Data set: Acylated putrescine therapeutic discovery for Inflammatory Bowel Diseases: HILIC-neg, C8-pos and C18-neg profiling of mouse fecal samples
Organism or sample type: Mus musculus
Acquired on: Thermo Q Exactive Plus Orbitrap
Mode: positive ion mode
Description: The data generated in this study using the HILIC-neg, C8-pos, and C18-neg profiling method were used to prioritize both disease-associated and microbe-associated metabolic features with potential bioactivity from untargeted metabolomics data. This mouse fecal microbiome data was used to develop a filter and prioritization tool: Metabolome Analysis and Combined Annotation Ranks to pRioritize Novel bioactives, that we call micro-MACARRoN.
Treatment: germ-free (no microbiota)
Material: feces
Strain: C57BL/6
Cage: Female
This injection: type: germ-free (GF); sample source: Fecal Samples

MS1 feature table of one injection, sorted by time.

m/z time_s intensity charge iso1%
238.068 340 4.6e5 1 12
577.733 340 4.2e5 3 58
571.742 340 3.7e5 - -
243.196 340 3.1e5 - -
431.170 340 2.7e5 - -
370.332 340 2.4e5 1 27
334.332 340 3.1e5 1 23
353.245 340 2.5e5 1 36
332.316 340 2.2e5 1 26
444.380 340 1.1e6 - -
317.305 340 1.0e6 1 22
250.178 340 5.9e5 1 15
557.400 340 3.6e5 3 55
399.251 340 2.4e5 1 26
362.303 341 3.2e5 1 22
245.194 341 3.1e5 - -
669.615 341 2.6e5 - -
620.560 341 2.2e5 1 36
424.283 341 6.0e5 1 26
348.290 341 4.1e5 1 24
572.076 341 3.1e5 - -
804.568 341 2.7e5 2 95
622.576 341 2.3e5 1 32
568.587 341 6.6e5 1 20
636.554 341 5.4e5 1 40
557.066 341 4.6e5 - -
527.715 341 4.5e5 1 24
592.074 341 3.4e5 3 109
542.390 342 5.1e5 3 74
513.040 342 3.7e5 3 92
384.348 342 1.3e6 1 23
322.251 342 5.3e5 - -
783.057 342 2.9e5 - -
528.384 342 2.6e5 - -
406.330 343 1.3e6 1 26
715.501 343 8.1e5 - -
606.750 343 2.8e5 3 93
498.364 343 3.0e5 - -
738.529 343 4.8e5 2 81
636.480 343 3.9e5 - -
782.555 343 3.6e5 1 41
356.293 343 2.9e5 - -
296.220 344 7.2e5 1 14
716.512 344 4.4e5 2 82
760.542 344 4.0e5 2 78
566.350 344 3.9e5 - -
528.050 344 3.7e5 - -
449.154 344 4.6e5 - -
288.922 344 2.4e5 - -
498.699 344 2.6e5 - -
664.586 344 7.4e5 1 42
591.426 345 3.2e5 - -
694.503 345 3.4e5 1 35
596.767 345 2.8e5 - -
576.729 345 2.7e5 - -
457.185 346 2.8e5 1 26
538.387 346 9.5e5 1 32
425.305 346 5.3e5 1 26
636.981 346 2.7e5 - -
591.460 346 2.5e5 1 47
596.433 346 2.5e5 - -
569.478 347 5.1e5 - -
581.758 347 3.0e5 - -
695.004 347 2.6e5 - -
496.340 347 2.6e5 1 27
334.311 347 6.0e5 - -
305.245 347 4.0e5 1 25
353.237 347 3.6e5 - -
395.215 347 3.4e5 1 30
631.465 347 3.3e5 1 48
379.263 347 2.9e5 1 23
389.198 347 1.0e6 1 24
609.484 347 6.1e5 1 43
403.213 347 4.5e5 1 22
374.307 347 3.9e5 1 24
929.688 347 2.7e5 1 65
380.247 347 2.7e5 - -
339.221 347 2.4e5 - -
841.607 347 2.2e5 - -
508.377 348 1.1e6 1 31
367.216 348 3.5e5 1 25
693.436 348 2.5e5 1 50
381.232 348 8.1e5 1 23
406.297 348 7.1e5 - -
430.332 348 6.1e5 1 37
488.311 348 4.7e5 1 38
711.575 348 8.4e5 1 45
421.309 348 5.1e5 1 21
567.417 348 3.5e5 - -
719.561 348 3.3e5 1 69
363.287 348 2.9e5 - -
381.317 349 7.1e5 - -
685.536 349 6.6e5 1 43
582.091 349 3.5e5 - -
819.592 349 3.1e5 2 58
591.089 349 2.8e5 - -
510.393 349 4.3e5 - -
513.303 349 4.3e5 - -
797.579 349 3.5e5 2 64
620.441 349 3.3e5 - -
